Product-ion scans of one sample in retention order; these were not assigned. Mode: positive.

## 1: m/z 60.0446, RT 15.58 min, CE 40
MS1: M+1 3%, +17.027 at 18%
60.0446 ... 100; 60.0577 ... 21; 60.0640 ... 59

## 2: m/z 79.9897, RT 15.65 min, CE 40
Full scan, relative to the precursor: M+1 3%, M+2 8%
55.2281 ... 100; 57.9936 ... 84; 69.4568 ... 90

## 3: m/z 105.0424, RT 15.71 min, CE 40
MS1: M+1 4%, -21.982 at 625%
60.2452 ... 56; 64.0157 ... 100; 88.0679 ... 56; 95.7931 ... 56; 100.3873 ... 67; 101.4664 ... 61

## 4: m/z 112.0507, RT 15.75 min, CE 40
112.0505 ... 100; 112.0756 ... 15; 112.0868 ... 12; 112.1122 ... 15

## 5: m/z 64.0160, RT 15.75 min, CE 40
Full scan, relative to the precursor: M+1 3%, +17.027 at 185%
52.5843 ... 100

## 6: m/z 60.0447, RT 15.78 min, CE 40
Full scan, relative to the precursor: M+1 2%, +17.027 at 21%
60.0447 ... 100; 60.0577 ... 21; 60.0640 ... 55

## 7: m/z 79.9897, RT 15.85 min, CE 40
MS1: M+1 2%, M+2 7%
53.6105 ... 100; 56.5984 ... 95; 57.8131 ... 96

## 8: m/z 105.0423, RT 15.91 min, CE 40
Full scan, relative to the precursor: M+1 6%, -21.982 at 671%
55.3377 ... 46; 62.7574 ... 48; 64.0159 ... 100; 71.4548 ... 53; 83.2286 ... 59; 98.4999 ... 59

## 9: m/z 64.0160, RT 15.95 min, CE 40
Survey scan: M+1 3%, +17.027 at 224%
51.3040 ... 100; 55.7350 ... 99

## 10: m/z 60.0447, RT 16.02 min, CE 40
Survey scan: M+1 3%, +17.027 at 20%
60.0447 ... 100; 60.0578 ... 18; 60.0640 ... 61

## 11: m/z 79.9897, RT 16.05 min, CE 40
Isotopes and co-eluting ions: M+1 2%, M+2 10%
54.9567 ... 79; 55.1241 ... 100; 59.2478 ... 88

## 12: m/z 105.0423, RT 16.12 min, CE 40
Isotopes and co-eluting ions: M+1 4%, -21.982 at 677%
51.5442 ... 31; 64.0159 ... 100; 86.4314 ... 40; 89.1469 ... 43; 92.4059 ... 39; 93.7680 ... 40

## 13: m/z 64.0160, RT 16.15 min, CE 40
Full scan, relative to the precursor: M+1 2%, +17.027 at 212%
52.7026 ... 100

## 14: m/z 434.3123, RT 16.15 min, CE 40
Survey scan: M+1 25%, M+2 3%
59.0606 ... 100

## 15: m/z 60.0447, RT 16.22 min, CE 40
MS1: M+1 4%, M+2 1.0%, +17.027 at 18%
60.0446 ... 100; 60.0577 ... 20; 60.0640 ... 58

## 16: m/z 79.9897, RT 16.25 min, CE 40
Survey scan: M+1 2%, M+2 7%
66.3228 ... 81; 74.5378 ... 97; 75.6914 ... 100

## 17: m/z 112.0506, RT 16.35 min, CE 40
95.0239 ... 10; 112.0505 ... 100

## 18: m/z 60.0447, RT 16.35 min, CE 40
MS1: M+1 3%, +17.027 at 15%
57.4239 ... 78; 58.0792 ... 100

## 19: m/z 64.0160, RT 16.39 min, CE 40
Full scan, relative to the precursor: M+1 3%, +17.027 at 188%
50.6556 ... 82; 51.0111 ... 84; 51.4803 ... 78; 51.5260 ... 72; 52.5321 ... 77; 52.8998 ... 94; 53.0582 ... 100; 54.3829 ... 98;
54.6438 ... 81; 54.6837 ... 85; 55.8788 ... 85; 57.4312 ... 89; 57.6935 ... 88; 57.7259 ... 93; 59.8783 ... 83; 59.9706 ... 98;
60.3506 ... 86; 61.8806 ... 86; 62.1572 ... 73

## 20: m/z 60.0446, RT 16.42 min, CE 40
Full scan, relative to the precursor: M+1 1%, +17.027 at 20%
60.0446 ... 100; 60.0577 ... 19; 60.0640 ... 60

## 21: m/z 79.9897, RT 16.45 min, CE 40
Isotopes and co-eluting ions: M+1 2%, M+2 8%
53.7197 ... 86; 56.6241 ... 100; 56.8882 ... 85; 70.0117 ... 95

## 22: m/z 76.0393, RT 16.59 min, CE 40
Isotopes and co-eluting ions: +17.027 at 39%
58.0655 ... 100; 65.5853 ... 14; 73.5653 ... 15

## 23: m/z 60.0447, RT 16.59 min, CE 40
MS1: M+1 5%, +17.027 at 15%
54.8609 ... 100

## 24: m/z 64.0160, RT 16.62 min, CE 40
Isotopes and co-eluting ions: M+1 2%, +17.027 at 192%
51.9687 ... 100

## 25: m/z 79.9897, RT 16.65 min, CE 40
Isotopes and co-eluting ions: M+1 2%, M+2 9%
51.8910 ... 100; 73.0918 ... 99

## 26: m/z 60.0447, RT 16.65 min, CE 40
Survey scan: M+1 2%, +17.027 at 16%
60.0446 ... 100; 60.0577 ... 18; 60.0640 ... 58

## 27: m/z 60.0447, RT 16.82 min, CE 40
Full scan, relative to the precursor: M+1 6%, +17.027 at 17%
52.5661 ... 93; 56.7606 ... 100

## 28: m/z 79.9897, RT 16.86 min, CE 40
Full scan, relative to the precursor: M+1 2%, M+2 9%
52.7201 ... 100; 54.5898 ... 95; 66.1612 ... 99

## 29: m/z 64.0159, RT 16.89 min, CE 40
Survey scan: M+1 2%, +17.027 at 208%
53.4575 ... 99; 56.4328 ... 96; 56.8797 ... 100

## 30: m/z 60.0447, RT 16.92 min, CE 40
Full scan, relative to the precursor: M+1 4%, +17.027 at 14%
60.0446 ... 100; 60.0577 ... 19; 60.0639 ... 56

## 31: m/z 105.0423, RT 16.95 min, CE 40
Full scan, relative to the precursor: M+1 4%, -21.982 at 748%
56.9956 ... 43; 58.3879 ... 43; 61.5175 ... 38; 64.0158 ... 100; 89.3171 ... 46

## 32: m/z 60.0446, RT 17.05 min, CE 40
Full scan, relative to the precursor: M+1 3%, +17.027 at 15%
53.9354 ... 100; 57.7997 ... 77

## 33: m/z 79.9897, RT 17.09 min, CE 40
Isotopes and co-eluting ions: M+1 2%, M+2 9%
80.0494 ... 100

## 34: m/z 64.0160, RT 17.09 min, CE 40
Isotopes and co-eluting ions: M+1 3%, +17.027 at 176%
52.9480 ... 74; 54.0690 ... 100; 62.4838 ... 72

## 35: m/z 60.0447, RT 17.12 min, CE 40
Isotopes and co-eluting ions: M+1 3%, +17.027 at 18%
60.0446 ... 100; 60.0577 ... 21; 60.0640 ... 62

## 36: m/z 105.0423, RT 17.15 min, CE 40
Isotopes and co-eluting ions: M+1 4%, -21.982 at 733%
62.0926 ... 66; 64.0158 ... 100; 69.5342 ... 67; 87.3330 ... 76

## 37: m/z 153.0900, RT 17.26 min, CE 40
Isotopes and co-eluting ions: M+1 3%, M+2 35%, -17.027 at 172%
59.0606 ... 100

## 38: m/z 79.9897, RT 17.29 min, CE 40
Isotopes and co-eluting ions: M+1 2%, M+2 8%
52.2159 ... 100

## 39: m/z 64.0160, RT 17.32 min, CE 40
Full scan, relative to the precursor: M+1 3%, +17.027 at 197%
54.9476 ... 100

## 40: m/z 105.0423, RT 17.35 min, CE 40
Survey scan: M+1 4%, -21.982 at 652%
58.3399 ... 60; 59.0404 ... 63; 64.0157 ... 100; 103.1981 ... 69

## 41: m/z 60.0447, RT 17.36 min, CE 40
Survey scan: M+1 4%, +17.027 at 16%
60.0446 ... 100; 60.0577 ... 18; 60.0640 ... 60

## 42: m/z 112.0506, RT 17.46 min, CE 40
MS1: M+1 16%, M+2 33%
60.8993 ... 7; 68.0867 ... 7; 70.0651 ... 12; 80.9592 ... 9; 94.0652 ... 12; 95.0239 ... 10; 112.0507 ... 100

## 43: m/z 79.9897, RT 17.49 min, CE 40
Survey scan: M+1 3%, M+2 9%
55.3103 ... 100; 63.3529 ... 90

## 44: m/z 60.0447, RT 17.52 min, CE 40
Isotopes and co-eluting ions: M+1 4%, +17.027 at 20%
50.5239 ... 97; 52.9138 ... 100

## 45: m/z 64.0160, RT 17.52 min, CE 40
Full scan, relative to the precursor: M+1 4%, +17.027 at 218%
61.6600 ... 100

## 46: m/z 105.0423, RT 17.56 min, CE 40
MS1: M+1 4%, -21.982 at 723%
54.0941 ... 39; 64.0158 ... 100; 74.2167 ... 45; 79.8359 ... 44; 85.4193 ... 42

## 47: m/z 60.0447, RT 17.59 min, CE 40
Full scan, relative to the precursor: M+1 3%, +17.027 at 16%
60.0447 ... 100; 60.0577 ... 20; 60.0640 ... 61

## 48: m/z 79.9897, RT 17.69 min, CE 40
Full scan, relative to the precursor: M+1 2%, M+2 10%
54.5250 ... 95; 56.8319 ... 93; 61.2682 ... 100; 63.2920 ... 99

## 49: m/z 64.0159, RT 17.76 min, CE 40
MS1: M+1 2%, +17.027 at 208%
50.1702 ... 89; 57.1827 ... 100

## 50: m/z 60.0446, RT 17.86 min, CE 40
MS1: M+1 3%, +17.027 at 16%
60.0446 ... 100; 60.0577 ... 20; 60.0639 ... 63

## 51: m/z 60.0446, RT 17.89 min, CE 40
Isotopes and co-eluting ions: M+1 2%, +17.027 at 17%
57.2374 ... 84; 58.3425 ... 100

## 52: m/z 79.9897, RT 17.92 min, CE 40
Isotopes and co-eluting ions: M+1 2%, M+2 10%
57.3563 ... 100; 62.1368 ... 83; 75.2879 ... 90; 78.4236 ... 83

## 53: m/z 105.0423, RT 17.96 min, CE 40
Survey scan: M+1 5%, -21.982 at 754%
51.3811 ... 44; 63.8469 ... 47; 64.0159 ... 100; 70.5512 ... 48

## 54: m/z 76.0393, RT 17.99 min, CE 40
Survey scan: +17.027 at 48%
51.8875 ... 25; 58.0653 ... 100; 58.9429 ... 21; 59.6339 ... 21; 74.2364 ... 26

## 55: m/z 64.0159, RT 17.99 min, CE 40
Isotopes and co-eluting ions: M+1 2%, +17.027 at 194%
53.5886 ... 100

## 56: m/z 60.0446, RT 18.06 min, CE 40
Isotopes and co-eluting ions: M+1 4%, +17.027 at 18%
60.0446 ... 100; 60.0577 ... 24; 60.0640 ... 73

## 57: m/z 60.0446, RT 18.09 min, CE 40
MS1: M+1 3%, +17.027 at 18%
53.6001 ... 71; 55.5987 ... 100

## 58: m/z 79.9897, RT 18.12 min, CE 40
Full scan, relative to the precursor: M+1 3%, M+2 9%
70.8855 ... 100

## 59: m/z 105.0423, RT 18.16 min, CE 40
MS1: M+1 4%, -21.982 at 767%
55.2051 ... 41; 58.4426 ... 41; 64.0158 ... 100; 69.3664 ... 44; 90.4626 ... 41; 98.6039 ... 38

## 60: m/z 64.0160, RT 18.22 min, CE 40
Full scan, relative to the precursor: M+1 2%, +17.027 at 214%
61.2744 ... 100; 61.3175 ... 93

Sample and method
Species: Homo sapiens
Mass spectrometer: Thermo Q Exactive Plus Orbitrap
Preparation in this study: CD163 magnetic bead isolation of myeloid cells, dried, reconstituted in 50% acetonitrile; HILIC XBridge Amide column, Q Exactive Plus, positive/negative polarity switching, m/z 70-850.
Study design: Metabolomics of myeloid cells isolated from glioblastoma patients, comparing tumor-infiltrating cells with peripheral blood cells. The study examines the creatine pathway in tumor-associated myeloid cells.
Material: peripheral blood myeloid cells
Clinical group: glioblastoma
Sample: treatment: PBMC; chromatography: HILIC; Water''s Xbridge amide (100 x 3mm, 3.5 um)
Title: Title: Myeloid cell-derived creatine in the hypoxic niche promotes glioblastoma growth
